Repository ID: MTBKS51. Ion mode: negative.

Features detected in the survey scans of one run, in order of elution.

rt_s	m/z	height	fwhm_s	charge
3	588.674	3.0e0	3	-
4	206.967	1.8e1	5	-
4	217.865	8.1e0	6	-
4	150.915	8.1e0	6	-
5	180.964	3.0e0	3	-
5	151.915	2.0e0	3	-
6	104.931	4.1e0	4	-
7	137.009	5.3e1	7	-
7	229.016	4.1e0	5	-
9	263.866	8.1e0	6	-
9	118.994	9.1e0	4	-
9	122.887	3.0e0	3	-
10	112.987	5.1e0	8	-
10	336.845	3.1e0	6	-
10	125.872	2.0e0	5	-
11	151.918	5.1e0	3	-
12	172.874	8.1e0	4	-
13	150.910	4.6e0	4	-
13	118.991	9.1e0	5	-
13	389.780	2.0e0	4	-
14	100.940	4.2e0	5	-
14	129.879	4.1e0	4	-
14	103.947	4.1e0	6	-
15	170.875	3.0e0	4	-
15	195.905	2.0e0	4	-
15	206.971	1.9e1	6	-
15	389.780	2.0e0	4	-
16	156.899	6.1e0	5	-
17	134.985	1.2e1	6	-
18	146.940	2.0e1	9	-
18	183.012	1.5e1	6	-
18	118.959	3.0e0	3	-
18	104.929	3.0e0	5	-
18	100.905	2.0e0	4	-
19	103.921	1.3e1	15	-
19	146.934	1.3e1	9	-
19	176.855	2.0e0	3	-
21	190.929	1.4e1	4	-
21	100.935	5.8e0	4	-
22	101.943	5.1e0	4	-
22	129.876	3.0e0	6	-
22	134.989	1.2e1	3	-
22	162.889	9.1e0	4	-
22	407.785	2.0e0	6	-
24	180.893	8.4e0	3	-
24	138.012	4.1e0	3	-
25	190.925	1.6e1	7	-
25	145.926	5.1e0	8	-
25	159.889	5.0e0	5	-
27	146.939	1.5e1	7	-
27	178.975	1.1e1	5	-
27	134.984	9.1e0	5	-
27	128.927	6.1e0	7	-
27	388.771	3.0e0	3	-
27	176.854	2.0e0	4	-
27	134.864	9.1e0	3	-
28	117.930	3.0e0	6	-
28	270.866	3.0e0	4	-
29	132.862	4.1e0	2	-
30	217.845	5.1e0	4	-
30	158.889	3.0e0	3	-
30	101.945	3.0e0	4	-
31	620.042	4.1e0	5	-
31	172.857	3.0e0	5	-
31	217.873	4.6e0	6	-
32	162.980	1.1e1	12	-
32	183.014	1.8e1	10	-
32	100.929	5.1e0	4	-
33	145.930	1.0e1	6	-
33	229.025	8.5e0	5	-
33	118.990	8.1e0	5	-
33	620.042	4.1e0	5	-
34	218.866	9.6e0	4	-
34	151.922	4.1e0	8	-
35	142.890	3.0e0	6	-
36	352.843	9.1e0	5	-
36	190.877	6.1e0	6	-
38	161.889	7.1e0	6	-
39	146.938	1.7e1	6	-
39	116.926	1.6e1	15	-
39	100.951	3.0e0	4	-
39	103.915	9.1e0	2	-
39	158.900	4.1e0	4	-
40	137.007	5.3e1	10	1
40	162.982	1.8e1	4	-
40	178.979	1.2e1	4	-
40	162.896	9.1e0	2	-
40	118.989	1.2e1	3	-
40	150.913	6.1e0	3	-
42	183.011	1.2e1	3	-
43	915.699	5.1e0	2	-
43	988.783	2.8e1	3	-
43	972.808	2.7e1	2	-
43	118.964	2.7e1	4	-
43	434.864	1.4e1	3	-
44	859.836	4.7e1	3	-
44	549.846	1.4e1	3	-
45	420.885	2.5e1	4	-
45	187.930	1.0e1	3	-
52	102.056	4.6e1	4	-
